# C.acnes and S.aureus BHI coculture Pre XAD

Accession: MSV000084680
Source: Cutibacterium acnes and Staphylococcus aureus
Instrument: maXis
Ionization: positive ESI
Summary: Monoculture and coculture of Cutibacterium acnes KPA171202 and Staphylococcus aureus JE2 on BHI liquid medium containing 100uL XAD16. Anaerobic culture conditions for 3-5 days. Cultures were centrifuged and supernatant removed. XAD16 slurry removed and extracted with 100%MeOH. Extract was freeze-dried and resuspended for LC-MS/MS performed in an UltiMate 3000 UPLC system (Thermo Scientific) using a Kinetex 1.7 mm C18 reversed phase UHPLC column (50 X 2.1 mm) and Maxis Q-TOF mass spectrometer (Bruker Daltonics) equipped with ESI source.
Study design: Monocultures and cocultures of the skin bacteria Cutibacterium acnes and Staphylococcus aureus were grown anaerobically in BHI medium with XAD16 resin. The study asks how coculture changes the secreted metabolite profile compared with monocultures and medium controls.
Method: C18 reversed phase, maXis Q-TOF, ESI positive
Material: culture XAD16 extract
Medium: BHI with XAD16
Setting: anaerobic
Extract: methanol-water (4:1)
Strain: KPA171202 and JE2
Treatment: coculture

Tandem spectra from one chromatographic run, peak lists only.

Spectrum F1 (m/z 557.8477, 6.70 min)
| mass | intensity |
| :-: | :-: |
| 102.0677 | 17 |
| 131.0702 | 8 |
| 133.0855 | 100 |
| 146.0933 | 9 |
| 147.1018 | 25 |
| 151.0865 | 10 |
| 153.0999 | 10 |
| 173.1136 | 8 |
| 177.1121 | 61 |
| 178.1164 | 10 |
| 191.1284 | 10 |
| 195.1108 | 8 |
| 199.0910 | 15 |
| 205.1421 | 9 |
| 221.1370 | 13 |
| 229.1544 | 9 |
| 283.1745 | 12 |
| 421.2377 | 9 |

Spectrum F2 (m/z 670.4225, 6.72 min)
| mass | intensity |
| :-: | :-: |
| 101.0669 | 9 |
| 102.0715 | 7 |
| 117.0950 | 8 |
| 129.0951 | 14 |
| 131.0837 | 12 |
| 133.0897 | 100 |
| 146.0987 | 11 |
| 147.1035 | 19 |
| 173.0977 | 12 |
| 175.1120 | 14 |
| 177.1163 | 48 |
| 191.1325 | 16 |
| 202.1047 | 8 |
| 205.1398 | 7 |
| 221.1443 | 16 |
| 235.1442 | 8 |
| 265.1561 | 9 |
| 473.2705 | 7 |

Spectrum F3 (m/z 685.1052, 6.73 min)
| mass | intensity |
| :-: | :-: |
| 102.0685 | 10 |
| 129.0904 | 15 |
| 133.0859 | 100 |
| 146.0978 | 10 |
| 147.0987 | 14 |
| 153.0994 | 8 |
| 173.1005 | 13 |
| 175.1122 | 17 |
| 177.1115 | 66 |
| 178.1167 | 9 |
| 187.1238 | 8 |
| 190.1193 | 8 |
| 191.1273 | 20 |
| 195.1122 | 9 |
| 217.1303 | 10 |
| 221.1374 | 15 |
| 229.1501 | 9 |
| 235.1478 | 9 |

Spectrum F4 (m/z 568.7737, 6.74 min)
| mass | intensity |
| :-: | :-: |
| 133.0890 | 24 |
| 141.1042 | 14 |
| 155.0901 | 16 |
| 169.0972 | 18 |
| 177.1224 | 10 |
| 186.1269 | 100 |
| 187.1294 | 12 |
| 201.1273 | 41 |
| 214.1219 | 14 |
| 266.1569 | 8 |
| 284.1296 | 63 |
| 285.1317 | 10 |
| 312.1528 | 25 |
| 330.1801 | 11 |
| 369.2159 | 16 |
| 397.2109 | 36 |
| 398.2026 | 9 |
| 496.2761 | 16 |

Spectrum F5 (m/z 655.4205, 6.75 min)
| mass | intensity |
| :-: | :-: |
| 129.0817 | 19 |
| 131.0681 | 18 |
| 133.0858 | 100 |
| 133.1136 | 57 |
| 147.0870 | 28 |
| 147.1027 | 27 |
| 173.1011 | 18 |
| 173.1276 | 21 |
| 173.1454 | 18 |
| 177.1007 | 62 |
| 177.1224 | 54 |
| 177.1544 | 40 |
| 180.0915 | 19 |
| 191.1192 | 19 |
| 195.1176 | 18 |
| 221.1162 | 18 |
| 244.1219 | 22 |
| 245.1006 | 21 |

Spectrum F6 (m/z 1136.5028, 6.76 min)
| mass | intensity |
| :-: | :-: |
| 284.1148 | 24 |
| 284.1432 | 25 |
| 397.1945 | 29 |
| 496.2276 | 24 |
| 496.2740 | 31 |
| 610.3088 | 30 |
| 709.3802 | 20 |
| 825.3727 | 45 |
| 825.4362 | 42 |
| 826.3877 | 43 |
| 826.4282 | 24 |
| 923.1987 | 21 |
| 923.4023 | 100 |
| 923.5524 | 31 |
| 923.6459 | 26 |
| 924.3683 | 40 |
| 924.4307 | 45 |
| 1038.5077 | 24 |

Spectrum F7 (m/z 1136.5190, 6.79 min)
| mass | intensity |
| :-: | :-: |
| 284.1238 | 26 |
| 397.2096 | 38 |
| 496.2782 | 23 |
| 497.2797 | 10 |
| 527.2092 | 10 |
| 610.3215 | 21 |
| 625.3186 | 15 |
| 640.2961 | 13 |
| 709.3904 | 28 |
| 710.3926 | 15 |
| 825.4375 | 59 |
| 826.4365 | 21 |
| 923.4113 | 100 |
| 924.4182 | 45 |
| 925.4089 | 10 |
| 1038.5564 | 23 |
| 1039.5636 | 15 |
| 1136.5234 | 99 |

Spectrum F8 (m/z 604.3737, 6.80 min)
| mass | intensity |
| :-: | :-: |
| 102.0687 | 17 |
| 102.0876 | 19 |
| 124.0841 | 17 |
| 129.0939 | 15 |
| 129.1062 | 15 |
| 133.0866 | 100 |
| 133.1125 | 64 |
| 146.0911 | 16 |
| 147.0974 | 21 |
| 153.0951 | 14 |
| 173.1255 | 15 |
| 175.0982 | 13 |
| 175.1132 | 14 |
| 177.1136 | 66 |
| 177.1562 | 24 |
| 197.1180 | 16 |
| 221.1395 | 13 |
| 239.1819 | 13 |

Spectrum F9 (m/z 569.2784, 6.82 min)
| mass | intensity |
| :-: | :-: |
| 133.0885 | 24 |
| 169.1218 | 22 |
| 186.1317 | 94 |
| 186.1471 | 100 |
| 201.1255 | 32 |
| 201.1552 | 34 |
| 214.1331 | 22 |
| 214.1519 | 27 |
| 284.0544 | 22 |
| 284.1330 | 61 |
| 284.1562 | 64 |
| 312.1557 | 30 |
| 312.1963 | 25 |
| 369.2665 | 22 |
| 397.1339 | 23 |
| 397.1720 | 26 |
| 397.2093 | 37 |
| 397.2701 | 36 |

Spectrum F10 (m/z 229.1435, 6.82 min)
| mass | intensity |
| :-: | :-: |
| 130.0802 | 9 |
| 132.0754 | 9 |
| 136.0611 | 13 |
| 137.0891 | 9 |
| 157.0725 | 10 |
| 159.0660 | 8 |
| 159.1114 | 27 |
| 160.0915 | 10 |
| 168.0897 | 10 |
| 183.0979 | 17 |
| 185.1130 | 14 |
| 199.0629 | 9 |
| 201.1468 | 13 |
| 213.1045 | 20 |
| 214.1103 | 100 |
| 214.1330 | 67 |
| 215.1268 | 16 |
| 215.1422 | 18 |

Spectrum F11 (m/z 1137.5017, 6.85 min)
| mass | intensity |
| :-: | :-: |
| 284.1117 | 21 |
| 397.1917 | 28 |
| 397.2282 | 25 |
| 496.2832 | 16 |
| 610.3545 | 20 |
| 709.3329 | 17 |
| 709.4255 | 27 |
| 825.3344 | 20 |
| 825.4882 | 58 |
| 826.4926 | 20 |
| 923.3465 | 34 |
| 923.4637 | 100 |
| 924.3337 | 17 |
| 924.3738 | 17 |
| 924.4642 | 46 |
| 925.4716 | 17 |
| 925.5212 | 18 |
| 1038.6267 | 25 |

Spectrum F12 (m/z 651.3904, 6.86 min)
| mass | intensity |
| :-: | :-: |
| 102.0761 | 14 |
| 124.0934 | 12 |
| 129.1015 | 12 |
| 131.0940 | 15 |
| 133.0929 | 58 |
| 146.1024 | 12 |
| 147.0949 | 13 |
| 173.0907 | 17 |
| 173.1215 | 12 |
| 175.1128 | 12 |
| 177.1090 | 33 |
| 180.0992 | 9 |
| 191.1172 | 9 |
| 191.1420 | 15 |
| 221.1466 | 9 |
| 244.1429 | 100 |
| 245.1377 | 13 |
| 309.1881 | 25 |

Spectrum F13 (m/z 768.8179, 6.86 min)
| mass | intensity |
| :-: | :-: |
| 129.1041 | 20 |
| 131.0816 | 18 |
| 133.0894 | 100 |
| 146.0936 | 19 |
| 173.1239 | 19 |
| 176.0404 | 20 |
| 177.1172 | 77 |
| 187.1118 | 20 |
| 191.1322 | 32 |
| 193.1125 | 23 |
| 221.1540 | 20 |
| 224.1465 | 25 |
| 233.0591 | 18 |
| 233.0740 | 21 |
| 318.1564 | 68 |
| 319.1514 | 22 |
| 346.1499 | 68 |
| 459.2250 | 24 |

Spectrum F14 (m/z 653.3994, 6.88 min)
| mass | intensity |
| :-: | :-: |
| 133.0782 | 33 |
| 133.1004 | 24 |
| 146.1119 | 10 |
| 147.0835 | 14 |
| 147.1201 | 7 |
| 173.1031 | 8 |
| 175.1159 | 9 |
| 177.0992 | 23 |
| 177.1349 | 19 |
| 191.1135 | 8 |
| 244.1122 | 100 |
| 244.1593 | 80 |
| 245.1107 | 11 |
| 245.1345 | 11 |
| 245.1608 | 9 |
| 309.1473 | 18 |
| 309.1654 | 19 |
| 309.2218 | 25 |

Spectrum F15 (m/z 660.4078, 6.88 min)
| mass | intensity |
| :-: | :-: |
| 102.0774 | 20 |
| 124.0847 | 17 |
| 131.0900 | 30 |
| 133.0993 | 100 |
| 146.0983 | 26 |
| 147.1058 | 18 |
| 151.0900 | 15 |
| 173.0997 | 27 |
| 175.1049 | 20 |
| 177.1199 | 67 |
| 180.1089 | 22 |
| 191.1312 | 17 |
| 191.1438 | 17 |
| 195.1116 | 16 |
| 202.1189 | 22 |
| 221.1356 | 20 |
| 245.1163 | 72 |
| 267.1368 | 30 |

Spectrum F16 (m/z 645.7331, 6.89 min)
| mass | intensity |
| :-: | :-: |
| 101.0637 | 10 |
| 102.0707 | 14 |
| 109.0820 | 8 |
| 124.0847 | 11 |
| 129.0907 | 12 |
| 131.0957 | 21 |
| 133.0912 | 100 |
| 146.1034 | 13 |
| 147.1106 | 20 |
| 153.1120 | 10 |
| 173.1096 | 15 |
| 175.0925 | 9 |
| 177.0586 | 8 |
| 177.1200 | 50 |
| 180.1263 | 8 |
| 191.1052 | 8 |
| 191.1367 | 18 |
| 199.1055 | 10 |

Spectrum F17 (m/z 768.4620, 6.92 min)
| mass | intensity |
| :-: | :-: |
| 101.0638 | 8 |
| 117.0927 | 9 |
| 129.0963 | 8 |
| 133.0880 | 100 |
| 147.1014 | 9 |
| 168.1112 | 8 |
| 173.1221 | 9 |
| 175.1054 | 12 |
| 177.1151 | 52 |
| 180.1107 | 10 |
| 191.1357 | 12 |
| 215.1336 | 9 |
| 221.1359 | 11 |
| 221.1580 | 9 |
| 233.0643 | 8 |
| 300.1416 | 9 |
| 318.1497 | 13 |
| 346.1555 | 15 |

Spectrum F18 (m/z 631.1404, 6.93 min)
| mass | intensity |
| :-: | :-: |
| 102.0685 | 15 |
| 124.0821 | 16 |
| 129.0930 | 12 |
| 133.0879 | 100 |
| 146.0957 | 15 |
| 147.1037 | 20 |
| 153.1034 | 12 |
| 158.0931 | 12 |
| 168.1067 | 12 |
| 173.0985 | 13 |
| 173.1152 | 18 |
| 177.1119 | 60 |
| 180.1063 | 21 |
| 191.1294 | 16 |
| 195.1106 | 16 |
| 221.1387 | 16 |
| 229.1535 | 16 |
| 235.1528 | 16 |

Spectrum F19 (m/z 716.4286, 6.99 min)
| mass | intensity |
| :-: | :-: |
| 102.0669 | 11 |
| 103.0740 | 11 |
| 109.0723 | 15 |
| 117.0891 | 11 |
| 124.0786 | 13 |
| 129.0872 | 16 |
| 131.0877 | 16 |
| 133.0828 | 100 |
| 147.0988 | 19 |
| 153.0973 | 15 |
| 168.0956 | 12 |
| 173.1111 | 24 |
| 177.1084 | 46 |
| 191.1244 | 18 |
| 193.1033 | 12 |
| 195.1073 | 10 |
| 235.1391 | 11 |
| 235.1565 | 12 |

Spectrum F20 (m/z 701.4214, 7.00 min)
| mass | intensity |
| :-: | :-: |
| 101.0541 | 13 |
| 102.0641 | 18 |
| 129.0841 | 16 |
| 131.0593 | 11 |
| 131.0787 | 19 |
| 133.0774 | 100 |
| 147.0964 | 17 |
| 153.0977 | 14 |
| 166.0826 | 12 |
| 168.1032 | 12 |
| 173.0943 | 27 |
| 175.1064 | 12 |
| 177.1075 | 48 |
| 180.0978 | 16 |
| 191.1175 | 22 |
| 195.1110 | 14 |
| 202.1081 | 14 |
| 235.1523 | 12 |

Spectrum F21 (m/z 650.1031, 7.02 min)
| mass | intensity |
| :-: | :-: |
| 109.0740 | 12 |
| 124.0757 | 10 |
| 129.0871 | 16 |
| 131.0866 | 21 |
| 133.0824 | 100 |
| 146.0909 | 12 |
| 147.0962 | 25 |
| 173.1087 | 16 |
| 177.1080 | 64 |
| 180.1011 | 14 |
| 191.1218 | 27 |
| 212.0971 | 20 |
| 221.1330 | 14 |
| 224.1252 | 10 |
| 229.1493 | 39 |
| 235.1471 | 13 |
| 244.1219 | 17 |
| 440.2363 | 24 |

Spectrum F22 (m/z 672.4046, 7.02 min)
| mass | intensity |
| :-: | :-: |
| 124.0799 | 18 |
| 129.0875 | 19 |
| 133.0817 | 100 |
| 146.0902 | 23 |
| 147.1000 | 24 |
| 153.0973 | 18 |
| 158.0891 | 14 |
| 165.0980 | 15 |
| 168.1057 | 18 |
| 173.1006 | 19 |
| 175.1113 | 21 |
| 177.1093 | 72 |
| 180.1042 | 14 |
| 187.1131 | 16 |
| 191.1270 | 22 |
| 221.1341 | 15 |
| 235.1489 | 18 |
| 672.4140 | 22 |

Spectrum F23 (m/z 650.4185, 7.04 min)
| mass | intensity |
| :-: | :-: |
| 102.0704 | 17 |
| 124.0903 | 15 |
| 131.0995 | 16 |
| 133.0636 | 45 |
| 133.0951 | 100 |
| 147.1107 | 19 |
| 151.0978 | 14 |
| 173.1121 | 19 |
| 175.1072 | 17 |
| 177.1167 | 70 |
| 180.1075 | 20 |
| 191.1299 | 29 |
| 197.1281 | 14 |
| 212.1017 | 17 |
| 221.1378 | 25 |
| 229.1656 | 26 |
| 244.1437 | 15 |
| 440.2567 | 24 |

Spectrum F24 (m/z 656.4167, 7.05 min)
| mass | intensity |
| :-: | :-: |
| 102.0675 | 16 |
| 124.0786 | 13 |
| 129.0889 | 19 |
| 131.0846 | 15 |
| 133.0838 | 100 |
| 146.0948 | 18 |
| 147.0991 | 24 |
| 153.1022 | 13 |
| 166.0869 | 12 |
| 168.1042 | 13 |
| 171.1002 | 14 |
| 173.1004 | 17 |
| 177.1100 | 74 |
| 180.1041 | 15 |
| 187.1115 | 14 |
| 191.1253 | 16 |
| 195.1146 | 13 |
| 221.1345 | 15 |

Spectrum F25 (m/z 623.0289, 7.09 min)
| mass | intensity |
| :-: | :-: |
| 133.0894 | 26 |
| 147.1015 | 8 |
| 177.1131 | 15 |
| 331.9584 | 11 |
| 351.9442 | 8 |
| 353.9492 | 9 |
| 393.9770 | 25 |
| 413.9899 | 18 |
| 415.9829 | 16 |
| 455.9950 | 20 |
| 457.9966 | 9 |
| 476.0051 | 24 |
| 477.9979 | 40 |
| 478.9835 | 10 |
| 540.0092 | 100 |
| 541.0200 | 13 |
| 558.0210 | 30 |
| 623.0333 | 97 |

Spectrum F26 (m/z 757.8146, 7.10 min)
| mass | intensity |
| :-: | :-: |
| 129.0951 | 16 |
| 131.0824 | 15 |
| 133.0895 | 100 |
| 147.1066 | 38 |
| 173.1142 | 23 |
| 175.1131 | 17 |
| 176.0257 | 15 |
| 176.0439 | 24 |
| 177.1204 | 73 |
| 191.1340 | 34 |
| 202.1334 | 20 |
| 229.1435 | 16 |
| 230.1264 | 14 |
| 235.1637 | 21 |
| 244.1408 | 15 |
| 247.0859 | 22 |
| 344.1876 | 14 |
| 490.1608 | 17 |

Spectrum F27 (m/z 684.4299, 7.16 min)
| mass | intensity |
| :-: | :-: |
| 102.0838 | 19 |
| 131.0784 | 38 |
| 132.0914 | 18 |
| 133.0623 | 74 |
| 133.0938 | 100 |
| 147.1113 | 43 |
| 168.0913 | 18 |
| 173.1217 | 30 |
| 175.1135 | 30 |
| 177.0742 | 46 |
| 177.0959 | 57 |
| 177.1222 | 62 |
| 180.1227 | 20 |
| 191.1073 | 21 |
| 191.1372 | 36 |
| 195.1210 | 19 |
| 221.1576 | 17 |
| 230.1248 | 19 |

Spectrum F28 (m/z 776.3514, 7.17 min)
| mass | intensity |
| :-: | :-: |
| 136.0650 | 14 |
| 136.0854 | 19 |
| 159.0617 | 17 |
| 159.0791 | 18 |
| 159.0900 | 17 |
| 203.1109 | 100 |
| 204.1132 | 12 |
| 225.1361 | 16 |
| 340.1128 | 16 |
| 366.1086 | 10 |
| 366.1655 | 16 |
| 366.1874 | 19 |
| 383.1512 | 19 |
| 383.1906 | 26 |
| 411.1544 | 55 |
| 411.2053 | 71 |
| 412.1552 | 16 |
| 412.2106 | 15 |

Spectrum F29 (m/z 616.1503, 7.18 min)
| mass | intensity |
| :-: | :-: |
| 102.0720 | 23 |
| 109.0774 | 11 |
| 124.0859 | 10 |
| 129.0904 | 18 |
| 131.0854 | 17 |
| 133.0881 | 100 |
| 146.0990 | 12 |
| 147.1004 | 18 |
| 153.0932 | 10 |
| 173.1019 | 21 |
| 175.1205 | 14 |
| 177.0775 | 12 |
| 177.1145 | 47 |
| 191.1269 | 24 |
| 199.0898 | 12 |
| 217.1245 | 10 |
| 221.1314 | 16 |
| 567.3123 | 10 |

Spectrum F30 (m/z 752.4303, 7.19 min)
| mass | intensity |
| :-: | :-: |
| 129.0836 | 37 |
| 131.0741 | 34 |
| 131.0930 | 40 |
| 133.0833 | 100 |
| 138.1030 | 27 |
| 147.0970 | 53 |
| 171.1020 | 27 |
| 173.1243 | 31 |
| 177.1075 | 70 |
| 191.1326 | 28 |
| 201.1235 | 48 |
| 229.1328 | 31 |
| 231.0773 | 58 |
| 244.0952 | 35 |
| 248.1196 | 29 |
| 359.1508 | 29 |
| 456.1555 | 28 |
| 474.1630 | 32 |

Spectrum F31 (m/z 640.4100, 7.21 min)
| mass | intensity |
| :-: | :-: |
| 101.0579 | 14 |
| 102.0700 | 16 |
| 103.0813 | 16 |
| 129.0883 | 22 |
| 131.0981 | 17 |
| 133.0875 | 100 |
| 146.1096 | 15 |
| 147.0941 | 33 |
| 173.1111 | 13 |
| 177.1093 | 58 |
| 177.1364 | 28 |
| 191.1160 | 19 |
| 191.1482 | 25 |
| 195.1210 | 13 |
| 235.1502 | 16 |
| 263.1588 | 17 |
| 360.0853 | 18 |
| 360.2072 | 31 |

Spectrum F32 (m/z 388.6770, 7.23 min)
| mass | intensity |
| :-: | :-: |
| 129.0695 | 14 |
| 136.0411 | 18 |
| 136.0778 | 91 |
| 137.0817 | 11 |
| 159.0520 | 9 |
| 159.0795 | 41 |
| 185.1060 | 10 |
| 197.1369 | 72 |
| 198.1420 | 17 |
| 203.0567 | 26 |
| 203.1051 | 100 |
| 204.1075 | 18 |
| 204.1389 | 10 |
| 225.1155 | 16 |
| 225.1384 | 15 |
| 294.1562 | 12 |
| 340.1300 | 14 |
| 340.1560 | 21 |

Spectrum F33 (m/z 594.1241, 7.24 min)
| mass | intensity |
| :-: | :-: |
| 103.0794 | 15 |
| 129.0954 | 15 |
| 131.0903 | 27 |
| 133.0912 | 100 |
| 147.0840 | 14 |
| 147.1106 | 31 |
| 153.1082 | 15 |
| 173.0956 | 23 |
| 175.1168 | 14 |
| 177.0925 | 33 |
| 177.1161 | 45 |
| 180.1126 | 17 |
| 187.1235 | 18 |
| 191.1359 | 21 |
| 199.1022 | 15 |
| 205.1462 | 14 |
| 209.1406 | 15 |
| 221.1383 | 16 |

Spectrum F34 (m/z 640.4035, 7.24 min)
| mass | intensity |
| :-: | :-: |
| 101.0568 | 11 |
| 102.0650 | 13 |
| 124.0808 | 11 |
| 129.0956 | 21 |
| 131.0940 | 17 |
| 133.0840 | 100 |
| 134.0923 | 14 |
| 147.1076 | 32 |
| 173.1078 | 17 |
| 177.1186 | 60 |
| 187.1032 | 14 |
| 191.1348 | 25 |
| 205.1441 | 11 |
| 235.1307 | 11 |
| 235.1716 | 12 |
| 279.1732 | 11 |
| 360.1472 | 14 |
| 360.1982 | 28 |

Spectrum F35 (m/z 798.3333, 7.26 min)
| mass | intensity |
| :-: | :-: |
| 133.0855 | 5 |
| 147.0971 | 3 |
| 177.1101 | 5 |
| 362.1346 | 3 |
| 372.1524 | 4 |
| 388.1453 | 2 |
| 433.1660 | 2 |
| 441.1665 | 3 |
| 459.1878 | 48 |
| 460.1887 | 12 |
| 461.1956 | 4 |
| 557.1956 | 2 |
| 574.2205 | 14 |
| 575.2343 | 4 |
| 711.3100 | 6 |
| 712.3076 | 2 |
| 780.3320 | 3 |
| 798.3345 | 100 |

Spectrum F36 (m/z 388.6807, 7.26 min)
| mass | intensity |
| :-: | :-: |
| 136.0775 | 71 |
| 159.0543 | 20 |
| 159.0790 | 23 |
| 185.0961 | 13 |
| 187.0572 | 8 |
| 197.1333 | 87 |
| 197.1830 | 15 |
| 198.1333 | 12 |
| 198.1498 | 12 |
| 203.1101 | 100 |
| 204.0854 | 8 |
| 225.0934 | 17 |
| 225.1315 | 17 |
| 226.1075 | 13 |
| 233.1356 | 9 |
| 245.0382 | 10 |
| 340.1472 | 8 |
| 340.1685 | 13 |

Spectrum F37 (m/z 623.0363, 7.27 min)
| mass | intensity |
| :-: | :-: |
| 133.0905 | 19 |
| 331.9700 | 16 |
| 351.9775 | 14 |
| 393.9509 | 14 |
| 393.9846 | 24 |
| 413.9970 | 20 |
| 415.9857 | 14 |
| 455.9355 | 11 |
| 455.9862 | 16 |
| 457.9929 | 10 |
| 476.0143 | 21 |
| 478.0117 | 39 |
| 539.9648 | 56 |
| 540.0347 | 100 |
| 541.0175 | 13 |
| 557.9237 | 14 |
| 557.9681 | 19 |
| 558.0331 | 31 |

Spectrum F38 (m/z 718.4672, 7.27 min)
| mass | intensity |
| :-: | :-: |
| 101.0628 | 16 |
| 102.0689 | 10 |
| 103.0734 | 9 |
| 109.0751 | 9 |
| 129.0909 | 20 |
| 131.0900 | 14 |
| 133.0575 | 10 |
| 133.0876 | 100 |
| 147.1030 | 27 |
| 153.1049 | 13 |
| 173.1182 | 8 |
| 177.1136 | 49 |
| 180.1142 | 9 |
| 187.1132 | 9 |
| 191.1309 | 18 |
| 205.1450 | 11 |
| 221.1460 | 11 |
| 235.1530 | 8 |

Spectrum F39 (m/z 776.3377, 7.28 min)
| mass | intensity |
| :-: | :-: |
| 133.0871 | 4 |
| 136.0781 | 26 |
| 159.0774 | 24 |
| 197.1286 | 13 |
| 203.1029 | 100 |
| 204.1073 | 9 |
| 225.1238 | 14 |
| 261.1239 | 5 |
| 294.1488 | 6 |
| 340.1506 | 14 |
| 365.1904 | 5 |
| 366.1566 | 14 |
| 383.1941 | 21 |
| 384.1941 | 4 |
| 411.1853 | 56 |
| 412.1875 | 11 |
| 546.2433 | 4 |
| 574.2429 | 6 |

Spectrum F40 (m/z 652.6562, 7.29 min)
| mass | intensity |
| :-: | :-: |
| 103.0782 | 18 |
| 109.0775 | 14 |
| 129.0948 | 16 |
| 131.0948 | 15 |
| 133.0916 | 100 |
| 147.1007 | 28 |
| 153.1088 | 15 |
| 175.1224 | 15 |
| 177.1170 | 55 |
| 187.1084 | 14 |
| 191.1122 | 20 |
| 191.1323 | 20 |
| 195.1143 | 13 |
| 197.1339 | 15 |
| 199.0913 | 14 |
| 221.1309 | 13 |
| 221.1441 | 15 |
| 244.1323 | 18 |

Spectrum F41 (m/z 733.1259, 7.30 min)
| mass | intensity |
| :-: | :-: |
| 101.0617 | 10 |
| 102.0667 | 12 |
| 129.0908 | 15 |
| 131.0741 | 9 |
| 133.0873 | 100 |
| 134.0887 | 10 |
| 146.0975 | 15 |
| 147.1032 | 23 |
| 173.1120 | 14 |
| 175.1227 | 9 |
| 177.0829 | 10 |
| 177.1161 | 52 |
| 191.1332 | 18 |
| 205.1441 | 10 |
| 217.1382 | 13 |
| 221.1542 | 16 |
| 245.1286 | 9 |
| 341.1861 | 9 |

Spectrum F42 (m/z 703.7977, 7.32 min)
| mass | intensity |
| :-: | :-: |
| 115.0781 | 11 |
| 129.0932 | 17 |
| 131.0878 | 14 |
| 133.0566 | 13 |
| 133.0880 | 100 |
| 146.0962 | 13 |
| 147.1047 | 40 |
| 173.0976 | 16 |
| 177.1133 | 70 |
| 191.1268 | 31 |
| 199.1054 | 16 |
| 205.1443 | 14 |
| 221.1295 | 17 |
| 235.1402 | 12 |
| 235.1526 | 13 |
| 244.1351 | 11 |
| 279.1762 | 12 |
| 377.2111 | 12 |

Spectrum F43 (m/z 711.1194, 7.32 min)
| mass | intensity |
| :-: | :-: |
| 129.0963 | 10 |
| 131.0844 | 18 |
| 133.0912 | 100 |
| 146.0905 | 11 |
| 147.1021 | 37 |
| 153.1042 | 13 |
| 158.0883 | 11 |
| 171.1015 | 16 |
| 173.1051 | 17 |
| 175.1145 | 19 |
| 177.1131 | 53 |
| 178.1018 | 10 |
| 186.1074 | 11 |
| 187.1157 | 15 |
| 191.1070 | 12 |
| 191.1335 | 30 |
| 221.1408 | 17 |
| 493.2964 | 10 |

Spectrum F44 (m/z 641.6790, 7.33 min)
| mass | intensity |
| :-: | :-: |
| 101.0657 | 25 |
| 102.0737 | 19 |
| 117.0935 | 10 |
| 129.0922 | 17 |
| 131.0925 | 12 |
| 133.0566 | 16 |
| 133.0877 | 100 |
| 147.1060 | 15 |
| 165.1045 | 11 |
| 173.0984 | 10 |
| 173.1202 | 15 |
| 177.0722 | 14 |
| 177.1165 | 48 |
| 191.1323 | 26 |
| 195.1209 | 10 |
| 202.1182 | 13 |
| 221.1500 | 11 |
| 239.1629 | 10 |

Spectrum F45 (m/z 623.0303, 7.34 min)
| mass | intensity |
| :-: | :-: |
| 133.0871 | 17 |
| 177.1141 | 7 |
| 289.9431 | 7 |
| 331.9557 | 16 |
| 351.9647 | 13 |
| 353.9602 | 6 |
| 393.9727 | 24 |
| 413.9792 | 16 |
| 415.9732 | 15 |
| 455.9864 | 21 |
| 457.9807 | 8 |
| 475.9958 | 25 |
| 477.9895 | 35 |
| 478.9861 | 6 |
| 540.0076 | 92 |
| 541.0115 | 11 |
| 558.0169 | 31 |
| 623.0242 | 100 |

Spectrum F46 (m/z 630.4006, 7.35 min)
| mass | intensity |
| :-: | :-: |
| 101.0639 | 19 |
| 102.0687 | 12 |
| 103.0767 | 12 |
| 129.0923 | 14 |
| 133.0879 | 100 |
| 134.0892 | 10 |
| 147.1040 | 22 |
| 173.1028 | 15 |
| 173.1224 | 15 |
| 175.1109 | 14 |
| 177.1149 | 57 |
| 178.1195 | 12 |
| 191.1267 | 22 |
| 199.0930 | 15 |
| 213.1045 | 12 |
| 221.1422 | 12 |
| 235.1482 | 13 |
| 479.2806 | 10 |

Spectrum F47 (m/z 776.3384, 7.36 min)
| mass | intensity |
| :-: | :-: |
| 133.0856 | 12 |
| 136.0766 | 21 |
| 159.0784 | 22 |
| 177.1136 | 7 |
| 197.1276 | 10 |
| 203.1033 | 100 |
| 204.1070 | 9 |
| 225.1246 | 11 |
| 233.1300 | 5 |
| 340.1506 | 16 |
| 365.1842 | 8 |
| 366.1672 | 23 |
| 383.1924 | 34 |
| 384.2026 | 6 |
| 411.1900 | 92 |
| 412.1909 | 17 |
| 546.2620 | 7 |
| 574.2542 | 10 |

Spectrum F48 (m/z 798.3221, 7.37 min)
| mass | intensity |
| :-: | :-: |
| 129.0898 | 12 |
| 131.0772 | 10 |
| 133.0871 | 33 |
| 147.0996 | 21 |
| 173.1136 | 8 |
| 177.1126 | 25 |
| 187.1184 | 8 |
| 191.1295 | 10 |
| 215.1362 | 7 |
| 221.1504 | 10 |
| 235.1561 | 7 |
| 283.1726 | 8 |
| 459.0593 | 8 |
| 459.1770 | 47 |
| 460.2025 | 19 |
| 556.2057 | 7 |
| 574.2112 | 13 |
| 798.3283 | 100 |

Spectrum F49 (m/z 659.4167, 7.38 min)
| mass | intensity |
| :-: | :-: |
| 101.0623 | 14 |
| 102.0647 | 10 |
| 129.0930 | 17 |
| 131.0765 | 10 |
| 131.1107 | 9 |
| 133.0867 | 100 |
| 147.1035 | 24 |
| 151.0882 | 10 |
| 173.1158 | 17 |
| 175.1005 | 16 |
| 177.1154 | 57 |
| 187.1254 | 13 |
| 191.1315 | 40 |
| 199.0968 | 12 |
| 221.1426 | 14 |
| 235.1612 | 21 |
| 253.1285 | 11 |
| 253.1569 | 12 |

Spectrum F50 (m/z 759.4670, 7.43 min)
| mass | intensity |
| :-: | :-: |
| 129.0937 | 19 |
| 133.0896 | 100 |
| 147.1143 | 33 |
| 158.0974 | 17 |
| 173.1216 | 24 |
| 177.1149 | 62 |
| 180.1099 | 28 |
| 191.1294 | 28 |
| 194.1249 | 18 |
| 209.1288 | 17 |
| 215.1329 | 15 |
| 216.1389 | 16 |
| 229.1594 | 15 |
| 235.1555 | 15 |
| 330.1524 | 25 |
| 344.1931 | 16 |
| 756.3521 | 23 |
| 757.3796 | 16 |

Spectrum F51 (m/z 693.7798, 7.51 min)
| mass | intensity |
| :-: | :-: |
| 101.0594 | 13 |
| 102.0668 | 10 |
| 109.0760 | 10 |
| 129.0892 | 16 |
| 131.0662 | 13 |
| 131.0833 | 9 |
| 133.0841 | 100 |
| 134.0856 | 8 |
| 147.0992 | 30 |
| 173.1134 | 12 |
| 175.1015 | 8 |
| 177.1083 | 48 |
| 191.1252 | 22 |
| 195.1088 | 9 |
| 205.1375 | 14 |
| 221.1349 | 12 |
| 235.1470 | 13 |
| 283.1654 | 8 |

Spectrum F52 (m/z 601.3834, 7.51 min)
| mass | intensity |
| :-: | :-: |
| 101.0526 | 21 |
| 103.0811 | 20 |
| 124.0901 | 30 |
| 129.1004 | 15 |
| 131.0884 | 32 |
| 132.1052 | 15 |
| 133.0632 | 19 |
| 133.0890 | 100 |
| 147.0786 | 43 |
| 147.1042 | 49 |
| 153.0967 | 18 |
| 173.1131 | 43 |
| 176.1454 | 19 |
| 177.1036 | 71 |
| 191.1144 | 34 |
| 205.1318 | 26 |
| 235.1551 | 24 |
| 249.1517 | 18 |

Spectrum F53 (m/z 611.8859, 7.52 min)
| mass | intensity |
| :-: | :-: |
| 103.0742 | 11 |
| 129.0918 | 17 |
| 131.0847 | 17 |
| 132.1033 | 11 |
| 133.0836 | 100 |
| 147.1011 | 43 |
| 151.0818 | 11 |
| 161.1138 | 13 |
| 173.1122 | 13 |
| 176.1218 | 11 |
| 177.1098 | 85 |
| 187.0959 | 17 |
| 191.1256 | 25 |
| 213.1079 | 12 |
| 221.1283 | 12 |
| 235.1563 | 12 |
| 309.1447 | 11 |
| 493.2890 | 15 |

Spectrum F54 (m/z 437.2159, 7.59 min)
| mass | intensity |
| :-: | :-: |
| 116.0881 | 31 |
| 140.9780 | 30 |
| 161.1100 | 30 |
| 174.1550 | 25 |
| 178.1391 | 23 |
| 180.1422 | 27 |
| 189.1404 | 25 |
| 233.0404 | 22 |
| 245.1563 | 22 |
| 257.0016 | 27 |
| 259.1009 | 25 |
| 259.1205 | 29 |
| 265.1440 | 26 |
| 291.0442 | 23 |
| 303.0942 | 100 |
| 303.1466 | 46 |
| 303.1693 | 61 |
| 358.0646 | 23 |

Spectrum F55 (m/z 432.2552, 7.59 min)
| mass | intensity |
| :-: | :-: |
| 104.0665 | 4 |
| 107.0956 | 29 |
| 108.0978 | 5 |
| 111.0193 | 4 |
| 119.0941 | 100 |
| 120.0942 | 20 |
| 129.0740 | 6 |
| 130.0495 | 3 |
| 130.0762 | 5 |
| 133.0753 | 17 |
| 134.0792 | 4 |
| 135.0907 | 76 |
| 136.0803 | 7 |
| 147.0733 | 4 |
| 186.1236 | 3 |
| 200.1531 | 3 |
| 207.0910 | 4 |
| 301.1303 | 3 |

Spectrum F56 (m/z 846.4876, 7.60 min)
| mass | intensity |
| :-: | :-: |
| 119.0680 | 7 |
| 119.0942 | 58 |
| 120.1005 | 4 |
| 129.0602 | 7 |
| 133.0965 | 7 |
| 135.0927 | 18 |
| 136.0962 | 4 |
| 147.0762 | 5 |
| 147.1055 | 4 |
| 177.1213 | 5 |
| 229.1710 | 4 |
| 281.1555 | 18 |
| 415.1712 | 6 |
| 415.2263 | 41 |
| 416.2293 | 15 |
| 437.1254 | 11 |
| 437.2171 | 100 |
| 438.2342 | 6 |

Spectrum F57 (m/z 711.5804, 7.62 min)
| mass | intensity |
| :-: | :-: |
| 101.0614 | 14 |
| 103.0888 | 17 |
| 109.0885 | 13 |
| 129.1010 | 36 |
| 131.0822 | 16 |
| 133.0947 | 100 |
| 147.0853 | 19 |
| 147.1125 | 27 |
| 176.1413 | 15 |
| 177.1215 | 52 |
| 178.1195 | 15 |
| 191.1402 | 32 |
| 205.1596 | 18 |
| 220.1573 | 18 |
| 221.1493 | 18 |
| 437.2068 | 47 |
| 708.3391 | 14 |
| 709.3521 | 18 |

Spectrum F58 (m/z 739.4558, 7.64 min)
| mass | intensity |
| :-: | :-: |
| 129.0997 | 17 |
| 133.0873 | 51 |
| 147.1028 | 20 |
| 173.0989 | 14 |
| 173.1179 | 15 |
| 176.0363 | 38 |
| 177.1143 | 22 |
| 191.1302 | 19 |
| 219.0807 | 14 |
| 229.1572 | 16 |
| 247.0745 | 100 |
| 314.1541 | 15 |
| 332.1615 | 60 |
| 333.1626 | 14 |
| 360.1578 | 66 |
| 361.1620 | 15 |
| 437.1918 | 94 |
| 478.2978 | 19 |

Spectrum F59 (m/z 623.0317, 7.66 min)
| mass | intensity |
| :-: | :-: |
| 125.9925 | 6 |
| 289.9450 | 6 |
| 291.9394 | 6 |
| 331.9552 | 11 |
| 351.9628 | 9 |
| 353.9545 | 6 |
| 373.9661 | 5 |
| 393.9711 | 23 |
| 413.9765 | 13 |
| 415.9725 | 16 |
| 455.9883 | 23 |
| 457.9863 | 6 |
| 475.9955 | 25 |
| 477.9900 | 43 |
| 540.0078 | 100 |
| 541.0115 | 11 |
| 558.0192 | 34 |
| 623.0325 | 97 |

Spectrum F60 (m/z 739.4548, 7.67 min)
| mass | intensity |
| :-: | :-: |
| 129.1039 | 17 |
| 133.0869 | 16 |
| 147.1086 | 14 |
| 176.0388 | 33 |
| 177.1127 | 12 |
| 218.1472 | 15 |
| 219.0819 | 21 |
| 247.0754 | 100 |
| 248.0739 | 17 |
| 314.1516 | 16 |
| 332.1621 | 63 |
| 333.1637 | 13 |
| 360.1569 | 93 |
| 361.1582 | 13 |
| 365.2163 | 12 |
| 437.1929 | 14 |
| 459.2282 | 13 |
| 478.2965 | 14 |

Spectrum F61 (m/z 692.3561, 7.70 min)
| mass | intensity |
| :-: | :-: |
| 101.0586 | 4 |
| 133.0883 | 10 |
| 147.1035 | 4 |
| 176.1316 | 4 |
| 177.1136 | 6 |
| 180.1064 | 4 |
| 191.1261 | 5 |
| 199.0954 | 4 |
| 229.1543 | 5 |
| 382.1748 | 7 |
| 432.2160 | 7 |
| 437.1912 | 4 |
| 438.1948 | 4 |
| 495.2569 | 10 |
| 579.2762 | 55 |
| 580.2907 | 11 |
| 581.2831 | 5 |
| 692.3610 | 100 |

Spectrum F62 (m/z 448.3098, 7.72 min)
| mass | intensity |
| :-: | :-: |
| 95.1014 | 16 |
| 147.1418 | 15 |
| 159.0837 | 26 |
| 161.0975 | 16 |
| 161.1210 | 22 |
| 175.1409 | 16 |
| 187.1542 | 20 |
| 201.1544 | 19 |
| 201.1736 | 17 |
| 227.1682 | 16 |
| 319.2592 | 20 |
| 337.2979 | 30 |
| 355.0963 | 16 |
| 355.1833 | 41 |
| 355.2319 | 41 |
| 355.2990 | 100 |
| 356.2495 | 17 |
| 356.3151 | 29 |

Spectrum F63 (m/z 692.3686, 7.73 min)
| mass | intensity |
| :-: | :-: |
| 133.0682 | 19 |
| 133.0943 | 30 |
| 183.1516 | 14 |
| 245.1476 | 13 |
| 264.2036 | 17 |
| 382.2074 | 16 |
| 383.1787 | 12 |
| 432.1281 | 19 |
| 432.1790 | 16 |
| 432.2119 | 26 |
| 495.2828 | 15 |
| 579.1031 | 20 |
| 579.1479 | 20 |
| 579.1982 | 20 |
| 579.2980 | 100 |
| 580.1938 | 22 |
| 580.3087 | 39 |
| 581.3076 | 17 |

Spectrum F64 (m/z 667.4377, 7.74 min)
| mass | intensity |
| :-: | :-: |
| 101.0573 | 20 |
| 133.0865 | 48 |
| 147.0951 | 24 |
| 177.1187 | 17 |
| 191.1307 | 25 |
| 212.1013 | 12 |
| 220.1499 | 16 |
| 257.1301 | 14 |
| 279.1696 | 15 |
| 280.1508 | 12 |
| 295.1655 | 88 |
| 314.1783 | 16 |
| 342.1790 | 20 |
| 376.2195 | 20 |
| 392.2155 | 27 |
| 473.2729 | 100 |
| 474.2755 | 19 |
| 539.2720 | 12 |

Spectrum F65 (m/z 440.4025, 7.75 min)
| mass | intensity |
| :-: | :-: |
| 102.1010 | 14 |
| 127.1023 | 7 |
| 131.0844 | 8 |
| 170.0411 | 8 |
| 225.1420 | 7 |
| 283.1691 | 8 |
| 283.2572 | 93 |
| 284.2339 | 10 |
| 284.2659 | 16 |
| 300.2750 | 18 |
| 300.2892 | 22 |
| 300.3138 | 21 |
| 301.2806 | 12 |
| 325.1442 | 9 |
| 340.3172 | 100 |
| 340.3637 | 49 |
| 341.3286 | 21 |
| 438.1896 | 14 |

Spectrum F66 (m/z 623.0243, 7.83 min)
| mass | intensity |
| :-: | :-: |
| 289.9454 | 5 |
| 289.9696 | 5 |
| 331.9641 | 8 |
| 351.9648 | 5 |
| 353.9629 | 5 |
| 393.9673 | 20 |
| 395.9648 | 4 |
| 413.9885 | 13 |
| 415.9797 | 13 |
| 455.9933 | 16 |
| 457.9931 | 5 |
| 475.9991 | 23 |
| 477.9951 | 39 |
| 478.0881 | 5 |
| 478.9937 | 6 |
| 540.0162 | 100 |
| 541.0121 | 11 |
| 558.0260 | 31 |

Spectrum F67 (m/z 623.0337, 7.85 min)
| mass | intensity |
| :-: | :-: |
| 287.9514 | 6 |
| 289.9465 | 11 |
| 290.9287 | 6 |
| 331.9490 | 15 |
| 351.9610 | 11 |
| 393.9772 | 27 |
| 395.9625 | 6 |
| 413.9790 | 15 |
| 415.9744 | 17 |
| 455.9866 | 20 |
| 457.9756 | 8 |
| 457.9982 | 9 |
| 475.9923 | 23 |
| 477.9963 | 40 |
| 540.0109 | 97 |
| 541.0203 | 12 |
| 558.0176 | 40 |
| 623.0358 | 100 |

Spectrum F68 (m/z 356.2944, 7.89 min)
| mass | intensity |
| :-: | :-: |
| 103.0419 | 5 |
| 105.0061 | 7 |
| 105.0300 | 9 |
| 105.0551 | 11 |
| 119.0507 | 6 |
| 120.0549 | 6 |
| 123.0424 | 8 |
| 131.0908 | 5 |
| 133.0557 | 9 |
| 137.0634 | 10 |
| 147.0808 | 6 |
| 149.0582 | 100 |
| 157.0969 | 5 |
| 161.1296 | 5 |
| 185.1060 | 10 |
| 195.0694 | 6 |
| 212.0848 | 6 |
| 315.2763 | 7 |

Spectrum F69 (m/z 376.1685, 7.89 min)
| mass | intensity |
| :-: | :-: |
| 105.0346 | 21 |
| 106.0305 | 2 |
| 133.0982 | 1 |
| 138.0851 | 2 |
| 149.0611 | 100 |
| 150.0653 | 14 |
| 176.1406 | 3 |
| 208.1125 | 1 |
| 213.0772 | 1 |
| 287.1408 | 1 |

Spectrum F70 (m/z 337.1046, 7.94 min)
| mass | intensity |
| :-: | :-: |
| 107.0578 | 35 |
| 121.0841 | 32 |
| 124.9505 | 45 |
| 143.1072 | 29 |
| 156.0199 | 30 |
| 174.1421 | 37 |
| 176.1451 | 100 |
| 177.1482 | 29 |
| 179.9224 | 27 |
| 185.0677 | 27 |
| 193.0707 | 32 |
| 198.1005 | 33 |
| 205.0730 | 30 |
| 218.8424 | 31 |
| 291.1407 | 31 |
| 296.1435 | 32 |
| 335.2202 | 39 |

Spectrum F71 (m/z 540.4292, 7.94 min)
| mass | intensity |
| :-: | :-: |
| 102.0918 | 13 |
| 120.0793 | 3 |
| 123.1188 | 12 |
| 124.1244 | 2 |
| 144.0723 | 2 |
| 187.0897 | 2 |
| 229.1485 | 3 |
| 245.0856 | 2 |
| 269.1129 | 2 |
| 283.2605 | 48 |
| 284.1777 | 2 |
| 284.2610 | 9 |
| 337.1145 | 3 |
| 340.3162 | 100 |
| 341.3272 | 27 |
| 342.3180 | 4 |
| 366.3209 | 5 |
| 367.3353 | 3 |

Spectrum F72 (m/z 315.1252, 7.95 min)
| mass | intensity |
| :-: | :-: |
| 103.0918 | 2 |
| 105.0346 | 46 |
| 105.0859 | 3 |
| 106.0438 | 7 |
| 120.0793 | 4 |
| 129.0747 | 2 |
| 148.0794 | 2 |
| 149.0221 | 2 |
| 149.0613 | 100 |
| 150.0651 | 10 |
| 151.0638 | 2 |
| 152.0578 | 4 |
| 155.0865 | 2 |
| 155.1060 | 3 |
| 163.1141 | 3 |
| 225.0390 | 3 |
| 269.1628 | 3 |
| 279.2466 | 2 |

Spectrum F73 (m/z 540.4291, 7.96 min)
| mass | intensity |
| :-: | :-: |
| 102.0937 | 16 |
| 123.1163 | 19 |
| 124.1249 | 3 |
| 128.1122 | 3 |
| 169.1037 | 3 |
| 220.1621 | 3 |
| 283.2610 | 45 |
| 284.2640 | 10 |
| 308.2108 | 3 |
| 335.2298 | 3 |
| 337.0921 | 4 |
| 340.2586 | 8 |
| 340.3170 | 100 |
| 341.3261 | 25 |
| 342.3239 | 4 |
| 366.3342 | 6 |
| 367.3236 | 3 |
| 540.4311 | 13 |

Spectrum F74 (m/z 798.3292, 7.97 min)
| mass | intensity |
| :-: | :-: |
| 199.1032 | 6 |
| 213.1046 | 5 |
| 215.1435 | 6 |
| 219.1547 | 6 |
| 229.1624 | 9 |
| 245.1161 | 10 |
| 257.0890 | 5 |
| 341.1906 | 6 |
| 459.1892 | 44 |
| 460.1632 | 7 |
| 460.1955 | 16 |
| 485.1497 | 7 |
| 528.2063 | 8 |
| 556.1638 | 8 |
| 574.1769 | 12 |
| 574.2214 | 17 |
| 780.3455 | 6 |
| 798.3352 | 100 |
